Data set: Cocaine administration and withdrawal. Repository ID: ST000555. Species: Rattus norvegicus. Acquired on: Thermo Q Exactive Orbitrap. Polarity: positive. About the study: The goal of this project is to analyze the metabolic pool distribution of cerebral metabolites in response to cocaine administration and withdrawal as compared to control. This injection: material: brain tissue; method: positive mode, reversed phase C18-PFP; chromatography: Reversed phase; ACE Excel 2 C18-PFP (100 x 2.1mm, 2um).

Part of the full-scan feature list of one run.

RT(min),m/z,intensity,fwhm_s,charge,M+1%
6.09,393.2,3.7e4,4,-,-
6.09,756.6,3.6e4,6,-,-
6.09,414.1,3.6e4,5,-,-
6.09,596.3,3.2e4,16,-,-
6.09,564.6,3.0e4,3,-,-
6.09,467.8,2.9e4,4,-,-
6.09,401.3,2.9e4,15,-,-
6.09,489.4,2.8e4,4,-,-
6.09,566.9,2.6e4,4,-,-
6.09,567.9,2.6e4,5,-,-
6.09,240.9,2.6e4,8,-,-
6.09,415.9,2.5e4,5,-,-
6.09,599.6,2.5e4,6,-,-
6.09,871.9,5.6e4,4,-,-
6.09,658.3,3.1e4,8,-,-
6.09,436.2,3.0e4,5,-,-
6.09,638.3,2.8e4,12,-,-
6.09,834.4,2.7e4,15,1,66
6.09,847.6,2.6e4,6,-,-
6.10,607.6,4.9e4,6,-,-
6.10,612.3,3.0e4,13,-,-
6.10,637.5,2.9e4,3,-,-
6.10,569.7,2.4e4,7,-,-
6.11,300.9,3.5e4,8,-,-
6.12,338.4,6.8e4,4,1,37
6.12,419.2,2.6e4,10,-,-
6.12,355.1,2.5e4,5,-,-
6.12,986.2,3.7e4,4,1,76
6.12,268.1,3.3e4,6,-,-
6.12,304.1,2.6e4,12,-,-
6.15,423.1,5.1e4,5,-,-
6.15,700.2,3.0e4,6,-,-
6.16,641.5,3.1e4,6,-,-
6.16,315.0,3.0e4,8,-,-
6.17,602.4,3.7e4,7,-,-
6.17,846.1,3.0e4,2,-,-
6.17,303.4,2.7e4,3,-,-
6.18,254.8,7.5e4,16,-,-
6.18,287.9,4.0e4,4,-,-
6.18,203.8,2.9e4,4,-,-
